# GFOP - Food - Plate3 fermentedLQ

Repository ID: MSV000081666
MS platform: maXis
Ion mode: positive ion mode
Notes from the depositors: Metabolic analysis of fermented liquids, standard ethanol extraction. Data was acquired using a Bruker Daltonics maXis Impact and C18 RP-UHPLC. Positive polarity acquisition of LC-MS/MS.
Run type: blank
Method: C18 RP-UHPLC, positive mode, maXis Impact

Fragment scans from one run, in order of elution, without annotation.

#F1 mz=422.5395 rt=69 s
moz 112.9910, ab 36
moz 131.0034, ab 100
moz 149.0100, ab 64
moz 167.0272, ab 67

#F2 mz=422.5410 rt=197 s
moz 98.9765, ab 23
moz 131.0020, ab 94
moz 149.0141, ab 100
moz 167.0213, ab 52

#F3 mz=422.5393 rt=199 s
moz 58.9651, ab 21
moz 131.0007, ab 100
moz 149.0139, ab 86
moz 167.0217, ab 32

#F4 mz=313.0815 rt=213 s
moz 105.0347, ab 22
moz 106.0375, ab 3
moz 131.0012, ab 11
moz 149.0120, ab 17
moz 149.0603, ab 100
moz 150.0630, ab 4
moz 167.0235, ab 5
moz 175.0318, ab 3
moz 193.0389, ab 3
moz 239.0456, ab 2

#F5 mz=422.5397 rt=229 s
moz 112.9928, ab 18
moz 131.0029, ab 100
moz 149.0123, ab 92
moz 167.0236, ab 35

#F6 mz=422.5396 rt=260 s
moz 100.9918, ab 22
moz 131.0006, ab 100
moz 149.0129, ab 98
moz 167.0237, ab 48
moz 377.0236, ab 25
moz 393.9659, ab 36

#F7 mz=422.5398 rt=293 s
moz 131.0052, ab 94
moz 149.0129, ab 100
moz 167.0228, ab 48
moz 180.9897, ab 32

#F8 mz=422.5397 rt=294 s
moz 131.0025, ab 72
moz 149.0147, ab 100
moz 167.0363, ab 32
moz 393.9672, ab 37

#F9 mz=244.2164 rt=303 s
moz 88.0775, ab 28
moz 102.0918, ab 21
moz 106.0853, ab 21
moz 228.2324, ab 100

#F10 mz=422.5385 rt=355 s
moz 118.9993, ab 18
moz 131.0019, ab 86
moz 149.0129, ab 100
moz 167.0188, ab 30

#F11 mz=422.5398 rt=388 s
moz 112.9909, ab 18
moz 131.0028, ab 99
moz 149.0125, ab 100
moz 150.0159, ab 16
moz 167.0247, ab 39
moz 331.9558, ab 22
moz 377.0126, ab 17

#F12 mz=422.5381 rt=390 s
moz 98.9791, ab 18
moz 112.9927, ab 23
moz 131.0031, ab 100
moz 149.0126, ab 89
moz 167.0237, ab 37
moz 287.9419, ab 21
